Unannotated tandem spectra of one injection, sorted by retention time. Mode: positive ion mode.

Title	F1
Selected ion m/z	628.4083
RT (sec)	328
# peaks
- 628.4084 (1000),
- 625.9287 (40),
- 626.4340 (29),
- 545.4022 (21),
- 133.0831 (21),
- 89.0546 (19),
- 595.4057 (15),
- 617.4158 (15),
- 144.0744 (12),
- 177.1087 (11),
- 617.9174 (11),
- 166.0886 (10),
- 188.1019 (9),
- 254.1404 (7),
- 595.9009 (6),
- 546.4069 (6),
- 596.4051 (5),
- 298.1674 (5),
- 232.1278 (5),
- 221.1395 (5)

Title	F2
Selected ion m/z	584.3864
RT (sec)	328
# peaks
- 584.3824 (1000),
- 133.0830 (42),
- 177.1102 (34),
- 89.0558 (34),
- 581.9027 (24),
- 221.1379 (18),
- 582.4039 (17),
- 199.1240 (13),
- 573.3906 (12),
- 155.0956 (11),
- 573.8966 (7),
- 124.0776 (6),
- 166.0878 (6),
- 188.1020 (6),
- 144.0746 (6)

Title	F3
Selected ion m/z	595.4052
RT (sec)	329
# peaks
- 89.0551 (1000),
- 133.0823 (1000),
- 177.1106 (739),
- 166.0883 (682),
- 232.1283 (570),
- 592.3652 (521),
- 188.1019 (505),
- 210.1161 (487),
- 144.0739 (440),
- 254.1417 (326),
- 377.2123 (287),
- 592.8721 (267),
- 595.4094 (239),
- 483.2774 (239),
- 221.1354 (216),
- 421.2419 (208),
- 276.1573 (192),
- 366.2666 (192),
- 322.7420 (183),
- 322.2400 (180),
- 85.0962 (178),
- 593.3660 (158),
- 300.2293 (153),
- 344.2570 (151),
- 313.3098 (147),
- 265.1619 (144),
- 333.1855 (131),
- 357.3336 (123)

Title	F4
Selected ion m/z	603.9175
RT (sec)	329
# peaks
- 603.9151 (1000),
- 89.0553 (509),
- 133.0834 (466),
- 177.1099 (381),
- 595.4043 (284),
- 595.9045 (202),
- 144.0743 (182),
- 166.0873 (167),
- 221.1374 (142),
- 276.1565 (140),
- 254.1422 (123),
- 483.2817 (114),
- 377.2179 (107),
- 344.2542 (102),
- 596.4080 (100),
- 573.8900 (94),
- 483.7892 (91),
- 188.1025 (87),
- 313.3107 (85),
- 322.2437 (84),
- 461.2639 (83),
- 155.0989 (82),
- 232.1272 (73)

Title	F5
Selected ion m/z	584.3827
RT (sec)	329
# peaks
- 584.3824 (1000),
- 581.9053 (35),
- 582.4058 (27),
- 89.0551 (20),
- 133.0826 (19),
- 177.1103 (16),
- 573.3902 (16),
- 573.8947 (14),
- 221.1374 (10),
- 199.1249 (7),
- 188.1019 (7),
- 166.0874 (7),
- 461.2663 (6),
- 254.1411 (5),
- 144.0736 (5)

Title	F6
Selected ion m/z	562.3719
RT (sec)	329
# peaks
- 562.3691 (1000),
- 559.4178 (99),
- 133.0833 (47),
- 177.1103 (46),
- 560.4206 (44),
- 89.0554 (31),
- 199.1228 (18),
- 559.8930 (15),
- 221.1371 (15),
- 551.3782 (12),
- 155.0971 (11),
- 188.1015 (9),
- 144.0748 (8),
- 551.8771 (8),
- 243.1523 (7),
- 146.0918 (7),
- 117.0871 (7),
- 102.0633 (6),
- 439.2520 (6),
- 207.1364 (5)

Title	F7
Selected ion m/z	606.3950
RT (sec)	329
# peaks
- 606.3949 (1000),
- 603.4421 (43),
- 133.0830 (34),
- 603.9188 (33),
- 604.4343 (29),
- 177.1115 (13),
- 595.4024 (12),
- 595.9111 (11),
- 166.0882 (11),
- 221.1376 (10),
- 144.0736 (10),
- 573.3935 (8),
- 89.0552 (8),
- 188.1038 (8),
- 254.1408 (8),
- 309.2781 (7),
- 232.1295 (7),
- 573.8947 (6)

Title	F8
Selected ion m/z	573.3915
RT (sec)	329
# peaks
- 89.0558 (1000),
- 133.0832 (999),
- 166.0878 (893),
- 188.1009 (861),
- 177.1113 (563),
- 570.3587 (528),
- 232.1298 (454),
- 144.0741 (445),
- 210.1158 (403),
- 254.1414 (363),
- 571.3578 (329),
- 377.2132 (299),
- 570.8589 (291),
- 85.0962 (286),
- 573.3922 (272),
- 461.2687 (268),
- 221.1390 (192),
- 322.2439 (183),
- 333.1880 (178),
- 344.2521 (178),
- 276.1551 (176),
- 313.3114 (169),
- 571.4147 (151),
- 569.3162 (141),
- 461.7688 (140),
- 278.2112 (138),
- 298.1685 (119),
- 97.0972 (117)

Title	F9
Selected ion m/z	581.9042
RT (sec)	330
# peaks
- 581.9036 (1000),
- 89.0551 (603),
- 133.0834 (537),
- 573.3911 (399),
- 177.1114 (331),
- 573.8931 (308),
- 188.1008 (256),
- 276.1576 (253),
- 210.1152 (210),
- 232.1291 (173),
- 166.0878 (166),
- 254.1423 (163),
- 461.2636 (156),
- 551.3769 (146),
- 144.0743 (137),
- 155.0961 (137),
- 574.3904 (137),
- 322.2422 (130),
- 221.1362 (129),
- 569.3141 (127),
- 551.8837 (115),
- 579.3969 (113),
- 289.1596 (105),
- 313.3125 (100),
- 552.3800 (93),
- 366.2695 (91),
- 501.3793 (91),
- 300.2286 (78)

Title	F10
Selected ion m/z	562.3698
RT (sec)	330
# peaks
- 562.3694 (1000),
- 133.0828 (27),
- 559.8957 (22),
- 177.1107 (21),
- 559.4179 (20),
- 89.0551 (20),
- 560.3965 (16),
- 551.3776 (16),
- 551.8813 (10),
- 221.1382 (8),
- 199.1241 (7),
- 155.0969 (7),
- 166.0879 (6),
- 210.1155 (6),
- 243.1513 (6),
- 85.0969 (6),
- 207.1337 (5),
- 232.1283 (5)

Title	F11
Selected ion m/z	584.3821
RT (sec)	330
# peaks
- 584.3831 (1000),
- 89.0543 (30),
- 582.4059 (25),
- 581.9047 (24),
- 133.0845 (19),
- 166.0868 (18),
- 232.1297 (14),
- 177.1105 (12),
- 188.1044 (12),
- 573.8981 (12),
- 221.1369 (10),
- 573.4036 (10),
- 210.1168 (10),
- 551.8787 (9),
- 581.4025 (9),
- 366.2701 (7),
- 377.2163 (7),
- 117.0871 (6),
- 551.3788 (6),
- 344.2589 (6),
- 581.3592 (6),
- 144.0751 (6),
- 322.2424 (6),
- 569.3139 (6),
- 276.1569 (5),
- 313.3096 (5)

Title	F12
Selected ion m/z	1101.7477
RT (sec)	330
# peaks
- 1101.7473 (1000),
- 1097.7920 (25),
- 1098.7959 (12),
- 1099.8612 (9)

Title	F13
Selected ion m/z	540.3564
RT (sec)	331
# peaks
- 540.3562 (1000),
- 133.0823 (22),
- 177.1102 (17),
- 537.8781 (17),
- 89.0551 (17),
- 529.3647 (16),
- 529.8662 (10),
- 199.1249 (9),
- 538.3816 (8),
- 417.2407 (8),
- 155.0982 (7),
- 221.1367 (7),
- 232.1288 (6),
- 166.0878 (6),
- 124.0778 (6),
- 497.2782 (5),
- 530.3691 (5),
- 254.1421 (5),
- 188.1010 (5)

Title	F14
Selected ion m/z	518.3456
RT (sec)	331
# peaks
- 518.3431 (1000),
- 133.0831 (53),
- 89.0548 (41),
- 177.1103 (37),
- 515.3958 (24),
- 221.1376 (15),
- 155.0979 (15),
- 516.3928 (12),
- 199.1228 (12),
- 507.3517 (12),
- 124.0771 (10),
- 102.0633 (9),
- 85.0966 (8),
- 166.0894 (8),
- 210.1146 (7),
- 309.2789 (6),
- 80.0492 (6),
- 395.2286 (5)

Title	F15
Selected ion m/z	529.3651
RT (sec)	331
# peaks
- 89.0553 (1000),
- 526.3787 (968),
- 133.0833 (613),
- 166.0876 (474),
- 144.0756 (472),
- 210.1145 (464),
- 188.1021 (457),
- 527.3810 (404),
- 232.1302 (362),
- 177.1100 (304),
- 377.2148 (236),
- 529.3627 (229),
- 254.1416 (224),
- 221.1390 (191),
- 417.2401 (174),
- 85.0963 (154),
- 313.3107 (148),
- 526.8311 (136),
- 421.2411 (118),
- 333.1903 (114),
- 527.3332 (110),
- 457.3103 (106),
- 300.2292 (98),
- 97.0967 (85),
- 322.2390 (83),
- 90.0585 (78),
- 525.2910 (76),
- 117.0806 (75)

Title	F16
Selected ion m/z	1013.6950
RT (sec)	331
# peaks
- 1013.6951 (1000),
- 1009.7413 (28),
- 1010.7377 (7)

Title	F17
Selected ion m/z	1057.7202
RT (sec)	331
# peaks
- 1057.7195 (1000),
- 1053.7653 (19),
- 1054.7737 (12)

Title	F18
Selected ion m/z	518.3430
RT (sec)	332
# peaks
- 518.3429 (1000),
- 89.0546 (18),
- 133.0829 (17),
- 177.1099 (12),
- 507.3482 (12),
- 507.8535 (9),
- 210.1171 (9),
- 166.0893 (8),
- 515.8614 (8),
- 188.1039 (8),
- 395.2303 (8),
- 221.1372 (6),
- 254.1431 (6),
- 144.0735 (5)

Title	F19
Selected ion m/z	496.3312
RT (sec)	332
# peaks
- 496.3300 (1000),
- 133.0830 (42),
- 89.0549 (37),
- 177.1105 (35),
- 155.0981 (19),
- 124.0773 (13),
- 221.1393 (12),
- 199.1245 (12),
- 102.0637 (11),
- 485.3375 (7),
- 373.2109 (7),
- 168.1082 (7),
- 144.0734 (7),
- 166.0880 (6),
- 210.1154 (5),
- 485.8380 (5),
- 494.3479 (5),
- 232.1270 (5)

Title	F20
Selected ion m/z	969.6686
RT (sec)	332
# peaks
- 969.6690 (1000),
- 965.7132 (22),
- 966.7214 (9)

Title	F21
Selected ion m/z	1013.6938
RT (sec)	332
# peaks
- 1013.6937 (1000),
- 1009.7405 (20),
- 1010.7421 (10)

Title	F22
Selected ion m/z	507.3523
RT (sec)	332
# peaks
- 89.0557 (1000),
- 133.0826 (950),
- 188.1027 (888),
- 177.1096 (538),
- 144.0730 (508),
- 166.0883 (446),
- 210.1154 (429),
- 232.1282 (303),
- 221.1383 (237),
- 377.2081 (208),
- 85.0967 (178),
- 507.3559 (166),
- 333.1868 (162),
- 283.1783 (158),
- 395.2293 (156),
- 178.1117 (137),
- 505.3571 (125),
- 117.0874 (123),
- 254.1427 (123),
- 276.1524 (123),
- 99.1139 (109),
- 113.1295 (109),
- 501.3454 (103),
- 265.1585 (101),
- 366.2581 (101),
- 278.2173 (99),
- 155.0973 (96),
- 269.2832 (93)

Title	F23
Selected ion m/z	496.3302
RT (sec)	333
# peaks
- 496.3293 (1000),
- 133.0820 (26),
- 89.0552 (12),
- 177.1105 (11),
- 485.3395 (9),
- 373.2153 (8),
- 221.1392 (7),
- 373.7206 (7),
- 188.1007 (6)

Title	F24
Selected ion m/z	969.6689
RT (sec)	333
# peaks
- 969.6679 (1000),
- 965.7191 (19),
- 966.7115 (9)

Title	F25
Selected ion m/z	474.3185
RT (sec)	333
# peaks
- 474.3171 (1000),
- 133.0808 (31),
- 89.0548 (29),
- 363.1720 (28),
- 419.2335 (15),
- 177.1104 (15),
- 155.0945 (12),
- 307.1084 (9),
- 221.1368 (8),
- 144.0739 (7),
- 455.3669 (7),
- 471.3651 (7),
- 124.0787 (7),
- 463.3236 (6),
- 351.1968 (6),
- 313.2757 (6),
- 251.0440 (5)

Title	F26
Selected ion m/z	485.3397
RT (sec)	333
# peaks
- 133.0833 (1000),
- 89.0555 (957),
- 483.3781 (784),
- 188.1005 (694),
- 177.1102 (596),
- 166.0868 (518),
- 482.3619 (476),
- 144.0749 (375),
- 232.1293 (330),
- 485.3434 (214),
- 482.3008 (199),
- 210.1138 (194),
- 373.2097 (186),
- 333.1877 (183),
- 85.0963 (172),
- 300.2267 (129),
- 362.2266 (127),
- 221.1383 (116),
- 373.7153 (114),
- 155.0964 (107),
- 87.0393 (105),
- 428.3082 (103),
- 254.1425 (96),
- 322.2402 (96),
- 378.2103 (94),
- 124.0780 (90),
- 481.2715 (90),
- 202.9886 (87)

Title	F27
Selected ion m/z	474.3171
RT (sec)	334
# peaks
- 474.3167 (1000),
- 363.1701 (30),
- 89.0559 (26),
- 177.1120 (25),
- 307.1100 (25),
- 133.0828 (23),
- 419.2333 (21),
- 251.0456 (14),
- 455.3681 (12),
- 364.1736 (11),
- 210.1151 (10),
- 463.3290 (9),
- 125.0920 (9),
- 221.1385 (8),
- 457.3667 (7),
- 265.1617 (6),
- 459.3810 (6),
- 144.0743 (6),
- 308.1136 (6),
- 471.3449 (5)

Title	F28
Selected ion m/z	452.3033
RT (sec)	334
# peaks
- 452.3038 (1000),
- 177.1097 (31),
- 449.3288 (27),
- 133.0850 (24),
- 124.0782 (20),
- 435.3177 (16),
- 85.0965 (12),
- 449.7878 (11),
- 173.0764 (9),
- 177.1625 (9),
- 201.1582 (8),
- 175.1311 (8),
- 450.3226 (7),
- 299.2850 (7),
- 418.4185 (7),
- 81.0657 (7),
- 155.1025 (7),
- 337.0996 (7),
- 123.1202 (6),
- 144.0727 (6),
- 209.0840 (6),
- 210.1200 (6),
- 169.0643 (6),
- 270.2230 (6),
- 300.1170 (6),
- 407.3210 (6),
- 115.1097 (5),
- 124.0443 (5)

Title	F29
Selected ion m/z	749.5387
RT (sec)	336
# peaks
- 749.5386 (1000),
- 749.4035 (6)

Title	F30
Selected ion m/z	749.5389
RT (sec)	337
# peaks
- 749.5392 (1000),
- 745.5854 (6)

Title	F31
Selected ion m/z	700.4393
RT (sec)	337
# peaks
- 700.4377 (1000),
- 698.7891 (116),
- 133.0834 (97),
- 177.1101 (67),
- 221.1342 (60),
- 698.4489 (52),
- 683.5310 (43),
- 89.0543 (38),
- 337.1189 (33),
- 254.1415 (28),
- 684.5310 (27),
- 693.1128 (25),
- 693.4434 (24),
- 697.4916 (23),
- 341.3476 (20),
- 459.2932 (19),
- 685.4499 (18),
- 144.0712 (16),
- 188.1012 (16),
- 283.1792 (15),
- 313.3104 (15),
- 336.2637 (14),
- 99.1155 (13)

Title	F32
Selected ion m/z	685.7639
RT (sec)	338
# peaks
- 685.7606 (1000),
- 684.1090 (108),
- 683.5293 (108),
- 683.7757 (106),
- 133.0829 (67),
- 89.0546 (52),
- 177.1095 (35),
- 166.0888 (30),
- 188.1005 (25),
- 85.0952 (22),
- 232.1253 (18),
- 117.0883 (18),
- 309.1834 (16),
- 254.1457 (15),
- 313.3059 (15),
- 683.4432 (15),
- 377.2196 (14),
- 357.3346 (13),
- 314.3140 (13),
- 223.1434 (13),
- 111.1113 (12),
- 276.1524 (12),
- 358.2726 (12),
- 169.1922 (11),
- 314.2504 (11),
- 595.4764 (11),
- 678.1152 (11),
- 219.1241 (11)

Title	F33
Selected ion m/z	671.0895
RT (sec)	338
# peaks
- 671.0870 (1000),
- 669.4395 (79),
- 669.1002 (62),
- 177.1100 (30),
- 166.0917 (27),
- 133.0836 (25),
- 667.4536 (24),
- 89.0562 (21),
- 221.1372 (21),
- 188.1066 (18),
- 663.4307 (16),
- 668.1202 (15),
- 232.1277 (14),
- 421.2404 (13),
- 298.1687 (11),
- 210.1167 (10),
- 254.1445 (10),
- 664.0947 (10),
- 265.1614 (10),
- 336.2571 (9),
- 668.4583 (9),
- 199.1302 (9),
- 668.7375 (9)

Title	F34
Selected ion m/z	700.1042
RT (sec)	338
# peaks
- 700.1042 (1000),
- 698.4547 (157),
- 337.1016 (150),
- 133.0828 (120),
- 177.1104 (117),
- 639.4958 (110),
- 683.5316 (108),
- 89.0540 (94),
- 357.3428 (78),
- 678.1021 (70),
- 641.4003 (69),
- 684.5322 (66),
- 685.5441 (60),
- 640.5026 (59),
- 656.4138 (57),
- 692.7761 (53),
- 670.7454 (50),
- 697.5365 (49),
- 144.0734 (49),
- 276.1567 (45),
- 540.4618 (45),
- 232.1299 (44),
- 210.1125 (43),
- 313.3125 (43),
- 254.1466 (42),
- 221.1372 (37),
- 683.0693 (36),
- 287.7878 (33)

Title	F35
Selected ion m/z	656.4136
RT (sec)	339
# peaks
- 656.4120 (1000),
- 654.7603 (70),
- 654.4249 (68),
- 133.0825 (51),
- 177.1105 (40),
- 89.0552 (32),
- 221.1365 (23),
- 188.1006 (21),
- 648.7502 (20),
- 254.1426 (18),
- 336.2559 (17),
- 144.0740 (15),
- 117.0882 (13),
- 649.0789 (13),
- 338.1001 (13),
- 639.5092 (12),
- 358.2703 (11),
- 437.2328 (9),
- 595.4807 (9),
- 155.0949 (9),
- 233.1769 (9),
- 447.2911 (9),
- 85.0973 (8),
- 199.1192 (8),
- 641.4018 (8)

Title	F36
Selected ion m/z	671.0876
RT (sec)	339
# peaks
- 671.0865 (1000),
- 669.4371 (94),
- 669.1040 (90),
- 89.0549 (36),
- 188.1013 (31),
- 144.0717 (27),
- 177.1124 (26),
- 232.1269 (23),
- 336.2550 (23),
- 221.1387 (23),
- 667.7859 (23),
- 663.4274 (22),
- 133.0826 (20),
- 663.7595 (19),
- 667.4437 (18),
- 421.2464 (16),
- 668.7545 (14),
- 210.1237 (13),
- 276.1587 (13),
- 668.4388 (13),
- 254.1467 (12),
- 243.1468 (12),
- 656.0862 (12)

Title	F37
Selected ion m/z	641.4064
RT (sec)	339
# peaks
- 641.4014 (1000),
- 639.7513 (66),
- 133.0835 (64),
- 177.1087 (56),
- 89.0555 (47),
- 188.1028 (38),
- 639.5062 (32),
- 166.0881 (21),
- 254.1396 (21),
- 221.1366 (20),
- 265.1634 (19),
- 634.4110 (16),
- 232.1296 (15),
- 155.0981 (15),
- 358.2690 (15),
- 124.0786 (12),
- 168.1051 (12),
- 144.0732 (12),
- 313.3036 (11),
- 210.1178 (10),
- 292.2337 (8),
- 155.1771 (8),
- 336.2525 (8),
- 283.1788 (8),
- 349.2420 (8),
- 87.0374 (8),
- 276.1523 (8)

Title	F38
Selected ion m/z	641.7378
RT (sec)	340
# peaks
- 641.7365 (1000),
- 640.0869 (47),
- 639.7526 (37),
- 177.1124 (34),
- 133.0824 (33),
- 89.0554 (24),
- 144.0752 (22),
- 166.0862 (19),
- 188.1015 (18),
- 210.1130 (16),
- 221.1397 (14),
- 117.0870 (14),
- 314.2442 (13),
- 634.0827 (13),
- 232.1265 (13),
- 254.1409 (10),
- 336.2503 (10),
- 639.3958 (10),
- 634.4175 (9),
- 124.0769 (8)

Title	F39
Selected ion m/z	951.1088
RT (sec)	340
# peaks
- 951.1086 (1000),
- 948.1274 (110),
- 948.6289 (78),
- 949.1329 (50),
- 177.1112 (17),
- 917.5982 (14),
- 918.1019 (12),
- 89.0555 (11),
- 210.1103 (9),
- 133.0835 (8),
- 117.0872 (8),
- 947.5857 (7)

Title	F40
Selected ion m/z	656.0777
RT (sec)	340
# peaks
- 656.0778 (1000),
- 133.0836 (71),
- 166.0873 (53),
- 177.1092 (46),
- 89.0551 (44),
- 186.1234 (43),
- 654.4254 (41),
- 215.1433 (38),
- 81.0267 (28),
- 338.1112 (27),
- 117.0872 (26),
- 648.7523 (26),
- 87.0404 (24),
- 389.2494 (24),
- 273.1914 (23),
- 505.3393 (23),
- 232.1291 (22),
- 337.1065 (21),
- 653.4540 (21),
- 254.1380 (20),
- 210.1173 (19),
- 221.1358 (19),
- 336.2585 (18),
- 188.1015 (18),
- 358.2690 (18),
- 447.2883 (18),
- 595.4503 (17),
- 166.1250 (17)

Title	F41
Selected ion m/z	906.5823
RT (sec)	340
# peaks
- 906.5815 (1000),
- 904.6061 (82),
- 904.1035 (77),
- 133.0840 (13),
- 177.1115 (10),
- 89.0556 (9),
- 221.1370 (8),
- 265.1638 (7)

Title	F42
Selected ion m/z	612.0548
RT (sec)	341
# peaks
- 612.0516 (1000),
- 177.1107 (41),
- 89.0555 (37),
- 133.0832 (32),
- 610.3977 (27),
- 144.0734 (23),
- 210.1155 (21),
- 254.1433 (20),
- 166.0891 (17),
- 188.0993 (17),
- 232.1303 (14),
- 124.0775 (13),
- 336.2592 (13),
- 221.1394 (12),
- 605.0541 (12),
- 377.2159 (11),
- 199.1204 (11),
- 604.7197 (11),
- 520.6257 (10),
- 146.0888 (9),
- 243.1413 (9),
- 190.1195 (8)

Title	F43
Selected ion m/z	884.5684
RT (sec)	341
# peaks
- 884.5679 (1000),
- 882.5915 (102),
- 882.0889 (93),
- 133.0825 (18),
- 89.0558 (15),
- 177.1107 (13),
- 880.6020 (10),
- 851.5601 (8),
- 221.1387 (8),
- 881.6126 (7),
- 881.5457 (6),
- 144.0735 (6)

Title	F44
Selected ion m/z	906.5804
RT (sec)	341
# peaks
- 906.5809 (1000),
- 904.1025 (89),
- 904.6038 (87),
- 873.5748 (20),
- 177.1109 (16),
- 874.0707 (15),
- 133.0822 (14),
- 89.0554 (11),
- 232.1294 (9),
- 874.5771 (9),
- 166.0881 (9),
- 902.6334 (7),
- 188.1012 (6),
- 210.1145 (6),
- 863.5616 (5)

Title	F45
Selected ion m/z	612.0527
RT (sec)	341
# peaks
- 612.0514 (1000),
- 177.1112 (54),
- 166.0886 (49),
- 133.0842 (37),
- 89.0550 (35),
- 210.1145 (32),
- 188.1018 (31),
- 610.3969 (29),
- 144.0747 (29),
- 254.1422 (20),
- 221.1389 (18),
- 377.2155 (17),
- 276.1582 (16),
- 232.1271 (16),
- 309.1716 (16),
- 336.2529 (12),
- 117.0882 (12),
- 190.1224 (12),
- 294.8297 (11),
- 402.2967 (11),
- 221.1202 (10),
- 310.2001 (10),
- 146.0894 (10)

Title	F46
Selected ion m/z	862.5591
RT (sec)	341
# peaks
- 862.5548 (1000),
- 860.0767 (76),
- 860.5774 (75),
- 133.0829 (27),
- 177.1101 (20),
- 89.0554 (16),
- 221.1367 (12),
- 265.1649 (7),
- 188.1030 (6),
- 199.1266 (5),
- 117.0866 (5),
- 166.0895 (5)

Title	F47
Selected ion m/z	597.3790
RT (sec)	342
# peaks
- 597.3759 (1000),
- 89.0558 (39),
- 177.1106 (36),
- 133.0827 (32),
- 166.0876 (30),
- 144.0740 (25),
- 595.7268 (20),
- 210.1134 (14),
- 590.0510 (14),
- 254.1439 (14),
- 188.1044 (13),
- 102.0636 (12),
- 377.2159 (10),
- 314.2444 (10),
- 358.2730 (10),
- 221.1332 (9),
- 232.1273 (9),
- 590.3777 (9),
- 168.1057 (9),
- 276.1523 (8),
- 421.2382 (7),
- 380.2819 (7),
- 243.1480 (7),
- 146.0931 (7)

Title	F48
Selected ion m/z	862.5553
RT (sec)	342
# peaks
- 862.5545 (1000),
- 860.5781 (106),
- 860.0765 (95),
- 133.0831 (19),
- 177.1105 (15),
- 221.1392 (12),
- 829.5494 (11),
- 89.0555 (6),
- 830.0505 (6),
- 232.1302 (5)

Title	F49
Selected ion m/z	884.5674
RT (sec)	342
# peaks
- 884.5670 (1000),
- 882.5938 (90),
- 882.0886 (80),
- 133.0836 (24),
- 851.5652 (23),
- 880.6141 (16),
- 852.0643 (15),
- 177.1098 (14),
- 89.0550 (12),
- 852.5703 (10),
- 144.0747 (9),
- 188.1038 (8),
- 881.5682 (8),
- 853.0698 (7),
- 221.1387 (7),
- 166.0876 (7),
- 874.0834 (7),
- 841.0450 (7),
- 840.5462 (6),
- 873.5798 (5),
- 841.5454 (5)

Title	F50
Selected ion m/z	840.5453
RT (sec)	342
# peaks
- 840.5421 (1000),
- 838.5642 (83),
- 838.0616 (79),
- 133.0836 (28),
- 177.1104 (20),
- 89.0551 (18),
- 836.5784 (12),
- 221.1397 (11),
- 341.3443 (9),
- 166.0879 (8),
- 265.1635 (8),
- 117.0880 (6),
- 830.0486 (6),
- 188.1023 (6),
- 829.5544 (5)

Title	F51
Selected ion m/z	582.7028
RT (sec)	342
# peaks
- 582.7004 (1000),
- 133.0824 (53),
- 89.0561 (39),
- 177.1105 (35),
- 144.0744 (32),
- 166.0868 (23),
- 221.1368 (23),
- 581.0464 (20),
- 155.0980 (19),
- 188.1027 (19),
- 254.1409 (18),
- 210.1126 (14),
- 265.1436 (12),
- 377.2179 (12),
- 276.1545 (12),
- 168.1017 (12),
- 124.0801 (11),
- 575.3703 (10),
- 199.1242 (9),
- 232.1272 (9),
- 336.2579 (9),
- 146.0922 (8)

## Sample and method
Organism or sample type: Homo sapiens
Mass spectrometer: maXis
Clinical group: healthy
Material: skin
Study: DrugMetabolism
MassIVE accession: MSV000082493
